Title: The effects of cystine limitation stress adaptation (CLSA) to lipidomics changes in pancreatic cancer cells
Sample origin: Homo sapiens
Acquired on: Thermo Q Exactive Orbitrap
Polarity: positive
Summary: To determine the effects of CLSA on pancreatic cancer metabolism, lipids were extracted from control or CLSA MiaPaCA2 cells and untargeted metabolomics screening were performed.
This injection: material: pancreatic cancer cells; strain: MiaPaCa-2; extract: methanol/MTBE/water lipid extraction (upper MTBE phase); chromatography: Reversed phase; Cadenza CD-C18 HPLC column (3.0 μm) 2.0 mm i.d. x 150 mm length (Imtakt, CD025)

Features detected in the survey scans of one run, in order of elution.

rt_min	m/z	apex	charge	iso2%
30.12	534.452	4.8e5	-	-
30.12	356.243	4.8e5	-	-
30.12	668.635	4.6e5	-	-
30.12	931.851	4.4e5	-	-
30.12	237.233	4.4e5	-	-
30.12	490.302	4.2e5	-	-
30.12	864.802	4.1e5	-	-
30.12	336.202	3.9e5	-	-
30.16	1004.955	4.2e6	1	-
30.16	1089.052	3.5e6	1	-
30.16	367.336	1.1e6	-	-
30.16	227.220	3.8e5	-	-
30.20	1044.987	5.7e6	1	-
30.20	1019.012	4.6e6	1	-
30.20	1129.083	3.7e6	1	28
30.20	792.760	2.6e6	1	-
30.20	991.986	1.5e6	-	-
30.20	810.802	1.0e6	-	-
30.20	170.190	9.6e5	-	-
30.20	876.852	9.3e5	-	-
30.20	317.280	7.7e5	-	-
30.20	192.175	7.5e5	-	-
30.20	213.196	6.2e5	-	-
30.20	166.159	5.5e5	-	-
30.20	246.170	5.3e5	-	-
30.20	186.213	5.1e5	-	-
30.20	534.328	4.5e5	-	-
30.20	466.302	3.7e5	-	-
30.20	714.619	3.4e5	-	-
30.24	464.374	2.7e6	-	-
30.24	194.154	2.1e6	-	-
30.24	142.123	1.3e6	-	-
30.24	405.268	4.8e5	-	-
30.24	402.249	4.1e5	-	-
30.24	1027.982	4.0e5	-	-
30.24	328.248	3.9e5	-	-
30.24	364.285	3.6e5	-	-
30.28	146.154	7.9e5	-	-
30.28	336.238	7.7e5	-	-
30.28	408.296	6.9e5	-	-
30.28	894.845	5.8e5	-	-
30.28	234.222	4.5e5	-	-
30.28	276.181	3.9e5	-	-
30.28	378.286	3.4e5	-	-
30.32	450.358	1.7e6	-	-
30.32	1091.059	1.2e6	-	-
30.32	154.142	9.2e5	-	-
30.32	978.940	8.4e5	-	-
30.32	394.280	4.7e5	-	-
30.32	984.894	4.4e5	-	-
30.32	244.154	4.0e5	-	-
30.36	922.917	2.4e6	1	17
30.36	1008.015	2.3e6	1	-
30.36	180.138	1.9e6	-	-
30.36	891.872	1.5e6	-	-
30.36	992.997	1.5e6	1	-
30.36	890.868	1.4e6	-	-
30.36	1002.980	1.1e6	-	-
30.36	921.867	1.1e6	-	-
30.36	962.950	1.1e6	-	-
30.36	1100.039	8.9e5	-	-
30.36	849.774	8.8e5	-	-
30.36	1099.035	7.8e5	-	-
30.36	877.856	6.3e5	-	-
30.36	194.191	5.3e5	-	-
30.36	1183.130	4.9e5	1	-
30.40	1007.012	2.1e6	-	-
30.40	169.170	2.0e6	-	-
30.40	240.232	1.3e6	-	-
30.40	1087.074	8.5e5	-	-
30.40	364.257	6.7e5	-	-
30.40	158.154	6.2e5	-	-
30.40	945.867	4.8e5	-	-
30.43	822.807	5.8e6	1	21
30.43	836.822	5.0e6	1	-
30.43	821.786	1.0e6	-	-
30.47	166.123	2.6e6	-	-
30.47	1157.114	1.1e6	1	-
30.47	987.914	7.9e5	-	-
30.47	973.899	5.5e5	-	-
30.47	1032.986	5.5e5	-	-
30.47	258.243	5.0e5	-	-
30.47	1143.098	4.7e5	-	-
30.47	179.154	4.5e5	-	-
30.49	1073.019	1.5e6	1	-
30.49	1047.045	1.3e6	1	-
30.49	1035.003	7.8e5	-	-
30.49	974.910	6.4e5	1	-
30.49	177.055	4.2e5	-	-
30.49	174.113	4.0e5	-	-
30.52	992.957	4.6e6	1	28
30.52	976.964	4.4e6	1	24
30.52	1061.058	3.1e6	1	-
30.52	1077.052	3.0e6	1	33
30.52	947.882	9.9e5	-	-
30.52	1064.038	9.4e5	-	-
30.52	905.836	8.3e5	-	-
30.52	903.820	7.8e5	-	-
30.52	875.789	6.5e5	-	-
30.55	213.233	3.2e6	1	-
30.55	934.879	2.9e6	-	-
30.55	958.879	1.1e6	-	-
30.55	989.929	8.2e5	-	-
30.55	668.635	7.8e5	1	-
30.55	383.367	7.1e5	-	-
30.55	345.311	6.0e5	-	-
30.55	394.280	5.9e5	-	-
30.55	714.619	5.6e5	-	-
30.55	180.175	5.2e5	-	-
30.55	479.393	5.1e5	-	-
30.55	225.196	4.8e5	-	-
30.55	186.213	4.7e5	-	-
30.55	956.864	3.7e5	-	-
30.59	878.868	3.6e6	1	26
30.59	168.175	1.3e6	-	-
30.59	266.244	5.3e5	-	-
30.59	210.205	4.2e5	-	-
30.59	901.805	3.7e5	-	-
30.63	754.744	5.5e6	1	16
30.63	838.838	3.7e6	1	-
30.63	1047.004	1.9e6	1	-
30.63	824.822	1.7e6	-	-
30.63	185.201	1.4e6	-	-
30.63	168.138	1.0e6	-	-
30.63	1131.100	1.0e6	-	-
30.63	944.863	7.8e5	-	-
30.63	240.243	6.2e5	-	-
30.63	422.312	5.2e5	-	-
30.63	916.831	3.3e5	-	-
30.65	1127.067	5.1e5	-	-
30.65	210.222	4.3e5	-	-
30.65	168.158	3.7e5	-	-
30.65	289.249	3.4e5	-	-
30.65	236.237	3.3e5	-	-
30.69	155.154	4.5e6	-	-
30.69	152.107	6.8e5	-	-
30.69	930.848	6.3e5	-	-
30.73	950.948	2.2e6	1	-
30.73	1035.043	1.9e6	1	-
30.73	1021.026	5.6e5	-	-
30.73	380.280	4.0e5	-	-
30.73	949.896	3.9e5	-	-
30.77	492.405	1.6e6	-	-
30.77	918.848	1.3e6	-	-
30.77	1101.050	1.2e6	1	-
30.77	465.377	1.1e6	-	-
30.77	504.426	4.3e5	-	-
30.77	237.233	3.8e5	-	-
30.82	892.884	5.4e6	1	24
30.82	244.191	1.4e6	-	-
30.82	199.217	1.4e6	-	-
30.82	851.839	7.2e5	-	-
30.82	451.361	5.7e5	-	-
30.82	548.468	5.4e5	-	-
30.82	186.213	5.1e5	-	-
30.82	862.785	3.8e5	-	-
30.86	760.585	7.7e5	-	-
30.86	822.754	7.2e5	-	-
30.86	331.296	6.5e5	-	-
30.86	439.462	5.2e5	-	-
30.86	186.303	3.8e5	-	-
30.86	1020.985	3.4e5	-	-
30.90	216.160	1.1e6	-	-
30.90	272.259	3.3e5	-	-
30.94	1075.034	9.4e5	-	-
30.94	493.409	6.8e5	-	-
30.94	144.138	5.0e5	-	-
30.94	157.170	4.7e5	-	-
30.94	825.773	4.2e5	-	-
30.94	146.118	4.0e5	-	-
30.94	494.297	3.4e5	-	-
30.98	235.169	8.0e5	-	-
30.98	520.436	7.3e5	-	-
30.98	338.342	6.7e5	-	-
30.98	890.816	6.4e5	-	-
30.98	254.248	4.1e5	-	-
30.98	716.633	3.6e5	-	-
30.98	269.100	3.6e5	-	-
31.02	866.869	3.7e6	1	26
31.02	852.853	1.6e6	1	-
31.02	822.807	7.6e5	1	-
31.02	838.837	6.6e5	-	-
31.02	824.821	6.6e5	-	-
31.02	422.326	4.3e5	-	-
31.02	225.209	3.7e5	-	-
31.02	377.271	3.7e5	-	-
31.02	215.128	3.7e5	-	-
31.02	193.170	3.6e5	-	-
31.06	156.175	1.6e6	1	-
31.06	182.191	1.4e6	-	-
31.06	874.786	1.1e6	-	-
31.06	195.186	1.1e6	-	-
31.06	196.206	7.9e5	-	-
31.06	303.264	6.9e5	-	-
31.06	186.213	5.4e5	-	-
31.06	185.165	3.7e5	-	-
31.06	214.180	3.6e5	-	-
31.06	752.728	3.6e5	-	-
31.06	140.143	3.3e5	-	-
31.09	206.191	4.1e5	-	-
